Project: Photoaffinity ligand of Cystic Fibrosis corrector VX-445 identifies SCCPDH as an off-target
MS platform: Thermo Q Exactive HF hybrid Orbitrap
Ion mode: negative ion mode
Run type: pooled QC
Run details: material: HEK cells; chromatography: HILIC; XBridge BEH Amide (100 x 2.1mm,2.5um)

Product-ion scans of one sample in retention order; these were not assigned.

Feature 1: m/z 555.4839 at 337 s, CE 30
152.1196/0.707|215.1590/1.000|225.9201/0.301|226.8701/0.254|239.0080/0.262|311.1924/0.280|312.1928/0.280

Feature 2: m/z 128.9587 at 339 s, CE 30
61.1559/0.777|86.7022/0.823|95.8670/1.000|96.6522/0.784|112.0919/0.853|112.2157/0.771

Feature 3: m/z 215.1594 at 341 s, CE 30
59.0134/0.540|89.0246/0.098|93.8963/0.060|128.9941/0.078|152.1190/1.000|166.9925/0.134|194.9875/0.174

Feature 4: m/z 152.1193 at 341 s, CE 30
59.0134/1.000|93.9461/0.041|104.9953/0.088|107.0348/0.045|132.9897/0.072|152.1189/0.086

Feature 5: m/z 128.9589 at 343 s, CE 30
67.4923/0.752|91.0004/0.831|107.4630/0.925|126.9364/1.000

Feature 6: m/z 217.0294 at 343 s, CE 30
58.9753/0.522|89.0246/1.000|113.0222/0.579|170.8693/0.655|197.0021/0.820

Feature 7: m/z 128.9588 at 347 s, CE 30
58.9936/0.964|61.3980/0.892|78.7080/1.000

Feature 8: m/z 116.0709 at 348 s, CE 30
65.1493/0.158|68.7254/0.142|89.0147/0.313|110.2352/0.162|116.0711/1.000

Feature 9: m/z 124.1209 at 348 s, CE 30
51.1603/0.162|56.8874/0.125|82.9719/0.125|124.1212/1.000

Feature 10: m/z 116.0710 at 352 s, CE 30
61.9661/0.107|89.0145/0.327|116.0711/1.000

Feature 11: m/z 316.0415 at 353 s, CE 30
69.0933/0.096|79.9377/0.116|102.0521/0.094|112.9847/0.160|180.0658/1.000|195.0139/0.093|202.0476/0.539|202.9289/0.097|209.1198/0.091|213.8567/0.111|234.9226/0.101|248.0543/0.437|254.2793/0.091|270.0354/0.120

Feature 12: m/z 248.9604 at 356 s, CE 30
50.9790/0.095|54.0120/0.074|58.9195/0.078|112.9850/0.948|164.0429/0.240|180.0667/0.149|181.0694/1.000|203.0518/0.129|216.1021/0.082|227.0122/0.081|228.9900/0.222

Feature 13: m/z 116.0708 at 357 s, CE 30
89.0144/0.208|99.5195/0.115|116.0708/1.000

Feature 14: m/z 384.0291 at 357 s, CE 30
112.9845/0.188|180.0659/1.000|202.0485/0.696|220.0587/0.130|248.0534/0.371|270.0369/0.631

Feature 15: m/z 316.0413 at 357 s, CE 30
87.9641/0.057|112.9850/0.069|163.0399/0.078|180.0659/1.000|202.0488/0.429|209.8325/0.091|209.8528/0.142|220.0586/0.116|248.0543/0.429|253.8010/0.062|270.0351/0.083|305.3295/0.055

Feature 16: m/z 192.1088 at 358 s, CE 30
124.0065/0.028|124.1213/1.000|125.1257/0.028|132.0133/0.024

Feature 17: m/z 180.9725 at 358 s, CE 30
68.0298/0.090|68.9958/0.213|72.0091/0.133|82.0458/0.080|86.9167/0.086|112.9848/1.000|120.0531/0.389|136.0266/0.086|160.9869/0.116|161.0028/0.108|164.0426/0.649

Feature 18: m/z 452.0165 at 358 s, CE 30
54.9420/0.166|56.9113/0.198|58.9719/0.177|96.0086/0.178|112.9848/0.535|143.9971/0.201|180.0666/0.589|202.0483/0.939|213.1598/0.292|248.0548/0.341|270.0354/1.000|314.2886/0.201|338.0246/0.527

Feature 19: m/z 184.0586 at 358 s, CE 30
80.3194/0.027|87.3259/0.026|116.0709/1.000|129.3336/0.026

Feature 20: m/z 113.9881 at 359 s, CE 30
58.4843/1.000|62.6755/0.786|63.1962/0.959|63.9226/0.941|66.3677/0.870|94.6792/0.991

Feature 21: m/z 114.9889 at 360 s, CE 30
60.1412/0.726|63.3012/0.808|70.5017/0.930|82.8092/0.822|96.0176/1.000

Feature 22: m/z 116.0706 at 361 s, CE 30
51.0663/0.099|54.0299/0.097|77.9045/0.105|89.0145/0.167|112.9463/0.105|116.0710/1.000

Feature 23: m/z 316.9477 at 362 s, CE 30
112.9850/1.000|180.9725/0.064|209.0341/0.018

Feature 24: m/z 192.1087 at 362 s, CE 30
79.9574/0.083|102.9488/0.022|124.0065/1.000|124.1210/0.764|149.1841/0.022|183.8393/0.020

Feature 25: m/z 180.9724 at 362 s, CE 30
73.0982/0.026|112.9847/1.000|114.0542/0.028|120.0532/0.038|164.0433/0.063

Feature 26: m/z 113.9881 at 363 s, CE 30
70.9637/1.000|75.0449/0.946|80.8693/1.000

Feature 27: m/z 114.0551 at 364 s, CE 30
85.9944/0.150|103.3624/0.152|114.0555/1.000

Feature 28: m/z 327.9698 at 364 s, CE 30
61.2874/0.058|124.0068/1.000|142.5327/0.079|176.6354/0.069|191.9943/0.220|231.4624/0.059|235.8027/0.058

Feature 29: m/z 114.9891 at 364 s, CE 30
52.2830/0.972|72.2935/0.911|103.1262/1.000

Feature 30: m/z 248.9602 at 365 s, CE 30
112.9849/1.000|211.1062/0.013
